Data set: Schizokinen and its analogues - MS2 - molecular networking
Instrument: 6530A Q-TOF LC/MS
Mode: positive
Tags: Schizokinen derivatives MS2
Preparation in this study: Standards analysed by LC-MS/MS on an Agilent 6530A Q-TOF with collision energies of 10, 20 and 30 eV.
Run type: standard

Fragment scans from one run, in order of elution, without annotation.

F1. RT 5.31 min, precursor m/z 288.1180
56.0525|0.975; 70.0269|0.039; 108.0401|0.041
126.0511|0.086; 138.0202|0.296; 140.0627|0.086
150.0160|0.656; 150.0758|0.328; 152.0589|0.368
154.0459|0.047; 164.0314|0.173; 165.0536|0.169
169.0578|0.557; 178.0461|1.000; 182.0522|0.179
193.0574|0.101; 195.0758|0.532; 210.0837|0.455
211.0682|0.563; 213.0841|0.275

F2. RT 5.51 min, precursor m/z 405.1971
245.1071|0.052; 314.9150|0.064; 337.8415|0.358
359.1736|0.042; 363.7849|0.360; 363.9144|0.023
387.1146|0.029; 387.1811|1.000; 387.8033|0.094
405.1991|0.884

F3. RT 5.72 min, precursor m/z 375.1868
116.0678|0.057; 133.0982|0.571; 175.0994|0.050
243.0943|0.178; 329.1325|0.042; 357.1731|0.035
375.1902|1.000

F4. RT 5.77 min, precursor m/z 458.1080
100.0711|0.040; 170.0072|0.039; 171.0124|0.026
208.9814|0.028; 236.0157|0.038; 239.0505|0.029
254.0354|1.000; 254.2083|0.044; 256.0403|0.072
282.0201|0.051; 284.0689|0.096; 294.0687|0.074
297.0500|0.038; 324.0546|0.191; 337.0646|0.091
354.0884|0.062; 368.1036|0.102; 394.0918|0.037
396.1023|0.313; 397.1173|0.050; 412.0910|0.059
458.1058|0.223

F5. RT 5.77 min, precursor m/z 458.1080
81.0537|0.094; 124.9923|0.079; 131.9307|0.103
136.0962|0.080; 140.9815|0.075; 155.9797|0.146
171.0145|0.227; 176.9430|0.083; 184.0342|0.084
197.0020|0.169; 199.0248|0.221; 211.0184|0.239
213.0329|0.171; 224.0286|0.106; 254.0351|1.000
257.0683|0.086; 280.0223|0.276; 281.0205|0.245
293.0680|0.077; 299.8857|0.184; 311.0490|0.099
324.0555|0.122

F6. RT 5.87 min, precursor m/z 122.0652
61.0104|0.722; 62.0477|0.603; 94.0383|1.000

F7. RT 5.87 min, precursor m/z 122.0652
52.0175|0.042; 61.0105|0.242; 66.9950|0.083
67.0278|0.077; 70.0444|0.041; 77.0394|0.148
79.0528|0.229; 94.0434|0.442; 95.0425|1.000
106.0661|0.178; 107.0701|0.107

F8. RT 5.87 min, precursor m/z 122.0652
52.0197|0.183; 53.0359|0.158; 66.0187|0.072
66.0388|0.082; 67.0296|0.453; 68.0331|0.569
77.0363|0.183; 79.0552|0.225; 81.0680|0.091
92.0513|0.109; 94.0384|0.161; 95.0429|1.000
106.0605|0.159; 107.0708|0.034

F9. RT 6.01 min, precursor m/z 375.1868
56.0503|0.059; 74.0603|0.012; 116.0690|0.045
133.0951|0.448; 201.0860|0.036; 243.0937|0.380
357.1707|0.010; 375.1880|1.000

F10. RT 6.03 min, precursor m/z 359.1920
100.0710|0.074; 115.0823|0.033; 117.1003|0.270
133.0949|0.283; 209.0874|0.068; 227.1043|0.711
243.0947|0.101; 258.8757|0.047; 262.1327|0.023
313.1521|0.037; 359.1900|1.000

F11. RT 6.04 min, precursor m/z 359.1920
74.0572|0.030; 100.0763|1.000; 111.0019|0.025
116.0696|0.324; 128.0301|0.144; 135.0724|0.072
168.0641|0.262; 173.8252|0.030; 184.0641|0.097
201.0854|0.205; 263.7986|0.027

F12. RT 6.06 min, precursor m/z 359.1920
117.1010|0.589; 133.0975|0.074; 168.0583|0.012
201.0764|0.014; 225.0709|0.021; 227.1032|0.351
243.0903|0.113; 313.1443|0.018; 317.1649|0.027
341.1743|0.074; 359.1897|1.000
